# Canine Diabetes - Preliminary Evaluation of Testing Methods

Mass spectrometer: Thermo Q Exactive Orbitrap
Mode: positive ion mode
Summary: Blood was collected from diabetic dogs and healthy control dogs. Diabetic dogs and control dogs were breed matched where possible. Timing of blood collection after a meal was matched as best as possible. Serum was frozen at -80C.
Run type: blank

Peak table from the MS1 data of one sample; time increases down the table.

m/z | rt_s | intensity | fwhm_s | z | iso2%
88.5089 | 955 | 7.4e4 | 8 | - | -
89.0081 | 955 | 4.4e5 | 7 | - | -
81.5203 | 955 | 2.9e5 | 1 | - | -
131.5743 | 955 | 9.4e4 | 7 | - | -
70.9910 | 955 | 1.8e5 | 2 | - | -
111.1423 | 955 | 9.4e4 | 2 | - | -
84.0575 | 956 | 1.1e5 | 1 | - | -
91.0083 | 956 | 3.7e5 | 3 | - | -
399.2132 | 956 | 8.9e4 | 2 | - | -
81.5204 | 957 | 2.8e5 | 4 | - | -
114.5182 | 958 | 1.1e5 | 50 | - | -
89.0081 | 958 | 4.2e5 | 3 | - | -
111.9866 | 959 | 1.3e5 | 11 | - | -
92.5031 | 959 | 2.9e5 | 6 | - | -
207.0171 | 959 | 1.2e5 | 107 | - | -
92.0063 | 959 | 1.3e5 | 3 | - | -
84.0575 | 959 | 1.2e5 | 4 | - | -
110.9893 | 960 | 3.4e5 | 13 | - | -
102.0658 | 960 | 1.2e5 | 9 | - | -
131.4932 | 960 | 8.5e4 | 16 | - | -
98.9608 | 960 | 7.7e4 | 8 | - | -
368.3382 | 960 | 1.9e5 | 106 | - | -
93.5029 | 961 | 7.7e4 | 1 | - | -
74.0964 | 961 | 2.4e5 | 14 | - | -
84.0574 | 961 | 1.2e5 | 2 | - | -
81.5204 | 961 | 3.2e5 | 2 | - | -
92.5031 | 961 | 3.3e5 | 4 | - | -
101.0598 | 961 | 8.3e4 | 13 | - | -
332.2781 | 961 | 1.6e5 | 4 | 1 | -
89.0081 | 962 | 4.1e5 | 1 | - | -
337.2339 | 962 | 2.9e5 | 3 | 1 | -
89.0081 | 962 | 4.1e5 | 2 | - | -
81.5204 | 963 | 2.5e5 | 2 | - | -
92.0062 | 963 | 1.3e5 | 2 | - | -
70.9910 | 963 | 1.7e5 | 4 | - | -
331.2833 | 963 | 2.2e5 | 3 | - | -
257.1441 | 963 | 6.9e4 | 3 | - | -
92.5031 | 964 | 2.8e5 | 1 | - | -
235.1313 | 964 | 2.1e5 | 3 | 2 | -
239.2364 | 964 | 7.2e4 | 6 | - | -
255.6447 | 964 | 4.4e5 | 3 | 2 | -
234.1317 | 964 | 9.5e4 | 2 | - | -
236.1289 | 964 | 8.1e4 | 2 | 2 | -
256.6423 | 964 | 1.8e5 | 3 | - | -
313.2726 | 964 | 1.0e5 | 6 | - | -
113.5182 | 964 | 4.2e5 | 26 | - | -
70.9910 | 965 | 1.8e5 | 2 | - | -
111.1428 | 965 | 7.2e4 | 1 | - | -
429.2600 | 965 | 1.7e5 | 3 | 1 | -
367.3349 | 965 | 5.4e5 | 122 | - | -
282.2783 | 965 | 3.1e5 | 3 | 1 | -
389.2672 | 965 | 2.0e5 | 3 | 1 | -
92.0063 | 965 | 1.3e5 | 3 | - | -
103.0501 | 965 | 3.1e5 | 304 | - | -
91.0084 | 965 | 3.8e5 | 6 | - | -
102.0658 | 965 | 1.0e5 | 8 | - | -
142.5259 | 965 | 8.7e4 | 8 | - | -
78.9987 | 967 | 1.2e5 | 31 | - | -
133.0755 | 967 | 6.9e4 | 5 | - | -
92.0062 | 967 | 1.0e5 | 1 | - | -
452.2392 | 968 | 4.0e5 | 69 | - | -
127.1115 | 968 | 5.0e5 | 3 | 1 | -
74.0964 | 968 | 2.2e5 | 1 | - | -
84.0575 | 968 | 1.0e5 | 1 | - | -
91.0083 | 968 | 3.8e5 | 1 | - | -
81.5204 | 968 | 2.8e5 | 2 | - | -
422.2889 | 968 | 1.6e5 | 3 | - | -
427.2443 | 968 | 1.7e5 | 3 | 1 | -
70.9910 | 969 | 1.8e5 | 5 | - | -
256.9152 | 969 | 2.7e5 | 146 | - | -
91.0084 | 971 | 4.0e5 | 8 | - | -
81.5204 | 971 | 3.9e5 | 2 | - | -
92.0063 | 971 | 1.2e5 | 7 | - | -
93.5030 | 971 | 1.0e5 | 10 | - | -
90.0082 | 971 | 6.8e4 | 1 | - | -
70.9910 | 972 | 1.8e5 | 2 | - | -
81.5203 | 972 | 2.4e5 | 1 | - | -
89.0081 | 973 | 4.0e5 | 2 | - | -
92.5031 | 973 | 2.8e5 | 3 | - | -
84.0575 | 973 | 1.2e5 | 10 | - | -
81.5204 | 973 | 2.9e5 | 3 | - | -
112.0503 | 973 | 1.3e5 | 27 | - | -
89.0081 | 974 | 3.7e5 | 1 | - | -
110.9895 | 974 | 3.3e5 | 20 | - | -
111.0536 | 975 | 1.8e5 | 2 | - | -
89.0081 | 975 | 3.8e5 | 1 | - | -
126.0772 | 975 | 7.4e4 | 1 | - | -
70.9910 | 975 | 1.7e5 | 2 | - | -
702.2122 | 975 | 1.4e5 | 6 | 1 | 51
101.0115 | 976 | 6.8e4 | 6 | - | -
89.0081 | 977 | 3.6e5 | 2 | - | -
453.2418 | 977 | 1.1e5 | 32 | - | -
437.2304 | 977 | 7.9e4 | 17 | - | -
74.0964 | 977 | 2.2e5 | 18 | - | -
91.0083 | 978 | 3.4e5 | 2 | - | -
92.0063 | 978 | 1.3e5 | 6 | - | -
101.0598 | 978 | 9.4e4 | 17 | - | -
116.0705 | 978 | 6.7e4 | 13 | - | -
93.5030 | 979 | 8.2e4 | 6 | - | -
370.3539 | 979 | 4.7e5 | 139 | - | -
91.0083 | 979 | 3.5e5 | 2 | - | -
70.9910 | 979 | 1.9e5 | 7 | - | -
89.0081 | 980 | 3.7e5 | 2 | - | -
110.8976 | 980 | 6.9e4 | 1 | - | -
81.5204 | 980 | 2.9e5 | 3 | - | -
100.0138 | 980 | 1.8e5 | 75 | - | -
91.0082 | 980 | 3.1e5 | 1 | - | -
423.2506 | 980 | 8.3e4 | 8 | - | -
131.4953 | 981 | 7.3e4 | 5 | - | -
84.0575 | 981 | 1.1e5 | 4 | - | -
111.9877 | 981 | 1.1e5 | 4 | - | -
91.0084 | 982 | 3.5e5 | 5 | - | -
89.0081 | 982 | 3.9e5 | 2 | - | -
85.0759 | 982 | 3.6e5 | 1 | - | -
92.5031 | 982 | 3.2e5 | 3 | - | -
118.0279 | 982 | 3.1e5 | 218 | - | -
100.0110 | 982 | 1.5e5 | 75 | - | -
131.4937 | 983 | 8.0e4 | 21 | - | -
99.0136 | 983 | 1.2e5 | 18 | - | -
92.5031 | 984 | 3.1e5 | 2 | - | -
92.0063 | 984 | 1.3e5 | 4 | - | -
181.4957 | 984 | 7.2e4 | 1 | - | -
427.2443 | 984 | 9.6e4 | 5 | - | -
422.2889 | 984 | 8.7e4 | 4 | - | -
405.2620 | 984 | 8.2e4 | 5 | - | -
88.5088 | 984 | 7.4e4 | 6 | - | -
70.9909 | 985 | 1.6e5 | 1 | - | -
609.4490 | 985 | 6.8e4 | 2 | - | -
90.5043 | 985 | 4.1e5 | 226 | - | -
92.0061 | 985 | 1.1e5 | 3 | - | -
92.5031 | 985 | 3.1e5 | 7 | - | -
84.0575 | 985 | 1.1e5 | 2 | - | -
851.2508 | 986 | 1.5e5 | 23 | - | -
102.0658 | 986 | 1.2e5 | 14 | - | -
111.9859 | 986 | 1.2e5 | 14 | - | -
88.5088 | 987 | 6.9e4 | 6 | - | -
84.0575 | 987 | 9.9e4 | 1 | - | -
89.0080 | 987 | 3.3e5 | 1 | - | -
101.0598 | 987 | 8.2e4 | 5 | - | -
850.2500 | 988 | 1.7e5 | 30 | - | -
111.0509 | 988 | 3.3e5 | 106 | - | -
113.5181 | 988 | 4.3e5 | 29 | - | -
90.0078 | 989 | 7.9e4 | 1 | - | -
81.5204 | 989 | 2.8e5 | 9 | - | -
852.2488 | 989 | 1.2e5 | 24 | - | -
92.0062 | 989 | 1.1e5 | 4 | - | -
385.3447 | 989 | 8.3e4 | 7 | - | -
520.1381 | 990 | 6.7e4 | 4 | - | -
91.0084 | 990 | 3.7e5 | 5 | - | -
110.9910 | 990 | 2.9e5 | 2 | - | -
89.0081 | 990 | 3.6e5 | 3 | - | -
108.0557 | 990 | 7.1e4 | 3 | - | -
91.0083 | 991 | 3.6e5 | 3 | - | -
89.0081 | 991 | 3.2e5 | 2 | - | -
93.5030 | 991 | 1.1e5 | 7 | - | -
92.0064 | 992 | 9.2e4 | 1 | - | -
160.9825 | 992 | 1.8e5 | 104 | - | -
853.2472 | 994 | 7.3e4 | 11 | - | -
74.0964 | 994 | 2.7e5 | 5 | - | -
121.0152 | 994 | 1.0e5 | 20 | - | -
89.0081 | 994 | 4.1e5 | 3 | - | -
91.0081 | 994 | 3.3e5 | 2 | - | -
162.9065 | 994 | 1.3e5 | 117 | - | -
111.9867 | 994 | 1.2e5 | 11 | - | -
101.0598 | 994 | 8.3e4 | 4 | - | -
88.5089 | 994 | 7.7e4 | 4 | - | -
101.0114 | 995 | 7.4e4 | 4 | - | -
91.0083 | 995 | 3.6e5 | 1 | - | -
92.0064 | 995 | 1.1e5 | 2 | - | -
285.6447 | 995 | 3.5e5 | 6 | - | -
81.5204 | 995 | 3.0e5 | 7 | - | -
141.5280 | 995 | 2.3e5 | 43 | - | -
286.6422 | 995 | 1.4e5 | 6 | - | -
131.5722 | 995 | 9.9e4 | 37 | - | -
855.2029 | 995 | 6.7e4 | 3 | - | -
92.5031 | 996 | 3.2e5 | 8 | - | -
149.0227 | 996 | 2.9e5 | 7 | - | -
84.0575 | 996 | 1.3e5 | 9 | - | -
98.9608 | 996 | 7.2e4 | 10 | - | -
414.2685 | 997 | 1.2e5 | 6 | - | -
413.2652 | 997 | 4.0e5 | 6 | - | -
111.9864 | 997 | 1.2e5 | 1 | - | -
102.0657 | 997 | 1.2e5 | 8 | - | -
265.1314 | 997 | 7.8e4 | 5 | - | -
81.0447 | 997 | 1.7e5 | 55 | - | -
286.1463 | 997 | 1.3e5 | 5 | - | -
295.2260 | 997 | 1.1e5 | 37 | - | -
131.5708 | 998 | 8.3e4 | 4 | - | -
358.3668 | 998 | 4.7e5 | 6 | 1 | -
92.0062 | 998 | 1.2e5 | 4 | - | -
180.9894 | 999 | 6.6e4 | 7 | - | -
84.0575 | 999 | 1.2e5 | 2 | - | -
133.0756 | 999 | 6.7e4 | 5 | - | -
91.0084 | 999 | 3.3e5 | 4 | - | -
84.0575 | 999 | 1.3e5 | 1 | - | -
92.0062 | 999 | 9.8e4 | 2 | - | -
89.0081 | 1000 | 3.3e5 | 2 | - | -
110.9892 | 1000 | 3.2e5 | 6 | - | -
111.9863 | 1000 | 1.2e5 | 6 | - | -
70.9910 | 1000 | 2.0e5 | 13 | - | -
